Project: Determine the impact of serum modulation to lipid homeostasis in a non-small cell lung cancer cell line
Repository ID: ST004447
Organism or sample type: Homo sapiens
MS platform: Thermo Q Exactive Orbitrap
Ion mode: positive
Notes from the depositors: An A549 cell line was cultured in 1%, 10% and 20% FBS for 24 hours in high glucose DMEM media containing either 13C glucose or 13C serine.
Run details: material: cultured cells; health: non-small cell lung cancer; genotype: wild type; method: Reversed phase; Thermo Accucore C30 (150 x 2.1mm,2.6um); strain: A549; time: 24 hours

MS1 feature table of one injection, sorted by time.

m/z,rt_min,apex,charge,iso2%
390.110,32.65,9.8e4,-,-
521.117,32.65,6.9e4,-,-
467.428,32.65,6.2e4,-,-
359.028,32.66,7.6e4,-,-
565.353,32.66,7.3e4,-,-
623.310,32.68,2.5e5,-,-
465.216,32.68,1.1e5,-,-
228.232,32.68,6.1e4,-,-
237.116,32.69,7.2e4,-,-
347.169,32.69,6.5e4,-,-
318.191,32.69,6.0e4,-,-
1271.231,32.70,7.7e4,-,-
267.089,32.70,6.1e4,-,-
549.415,32.71,9.0e4,-,-
448.185,32.71,7.5e4,-,-
700.425,32.71,6.8e4,-,-
366.285,32.71,6.7e4,-,-
391.108,32.71,6.2e4,-,-
538.287,32.72,1.0e5,-,-
615.449,32.72,9.2e4,-,-
327.158,32.72,9.0e4,-,-
454.337,32.73,1.7e5,-,-
342.336,32.73,7.4e4,-,-
570.420,32.73,6.8e4,-,-
607.456,32.73,6.5e4,-,-
432.280,32.73,6.1e4,-,-
505.496,32.74,8.7e4,-,-
496.348,32.74,7.2e4,-,-
656.399,32.74,6.4e4,-,-
495.458,32.74,6.4e4,-,-
528.373,32.74,6.4e4,-,-
522.204,32.75,1.8e5,1,-
610.595,32.75,7.3e4,-,-
1207.217,32.75,7.2e4,-,-
324.237,32.77,9.7e4,-,-
604.347,32.78,1.2e5,-,-
512.494,32.78,1.1e5,-,-
272.172,32.78,9.4e4,-,-
437.221,32.78,7.6e4,-,-
646.274,32.78,6.0e4,-,-
716.436,32.79,6.9e4,-,-
424.363,32.80,1.1e5,-,-
1228.299,32.80,9.1e4,-,-
470.332,32.80,7.0e4,-,-
493.480,32.81,1.0e5,-,-
925.270,32.81,7.9e4,-,-
512.416,32.82,1.4e5,-,-
251.185,32.82,6.8e4,-,-
224.067,32.82,6.3e4,-,-
643.325,32.82,6.1e4,-,-
658.653,32.82,6.1e4,-,-
380.241,32.83,1.8e5,-,-
322.174,32.83,1.4e5,-,-
480.244,32.83,6.2e4,-,-
762.411,32.84,2.2e5,-,-
551.483,32.84,2.1e5,-,-
539.522,32.84,1.9e5,-,-
403.232,32.84,1.0e5,-,-
520.395,32.84,8.6e4,-,-
362.211,32.84,6.9e4,-,-
485.112,32.84,6.6e4,-,-
496.421,32.84,6.2e4,-,-
631.192,32.85,7.7e4,-,-
343.208,32.85,6.5e4,-,-
630.331,32.86,1.8e5,-,-
267.089,32.86,6.2e4,-,-
285.009,32.86,6.2e4,-,-
852.248,32.87,7.7e4,-,-
267.171,32.88,2.2e5,-,-
1335.242,32.91,6.4e4,-,-
580.515,32.92,6.0e4,-,-
1376.686,32.93,6.8e4,-,-
484.462,32.93,6.4e4,-,-
998.286,32.93,6.3e4,-,-
448.185,32.93,6.2e4,-,-
543.339,32.96,8.2e4,-,-
266.159,32.97,2.9e5,-,-
372.100,32.97,2.4e5,-,-
338.180,32.98,2.2e5,-,-
338.217,32.98,2.0e5,-,-
612.163,32.98,1.5e5,-,-
353.265,32.98,1.0e5,-,-
533.528,32.98,6.6e4,-,-
342.112,32.98,6.4e4,-,-
329.193,32.98,6.3e4,-,-
359.028,32.98,6.0e4,-,-
465.448,32.99,1.0e5,-,-
410.165,32.99,6.5e4,-,-
607.456,33.00,7.0e4,-,-
441.325,33.00,6.6e4,-,-
283.030,33.00,7.7e4,-,-
1271.230,33.00,7.2e4,-,-
673.492,33.00,6.8e4,-,-
595.585,33.01,1.1e5,-,-
401.268,33.02,7.9e4,-,-
347.169,33.02,7.7e4,-,-
716.436,33.02,7.3e4,-,-
892.540,33.02,7.2e4,-,-
1354.666,33.02,7.1e4,-,-
635.577,33.02,6.8e4,-,-
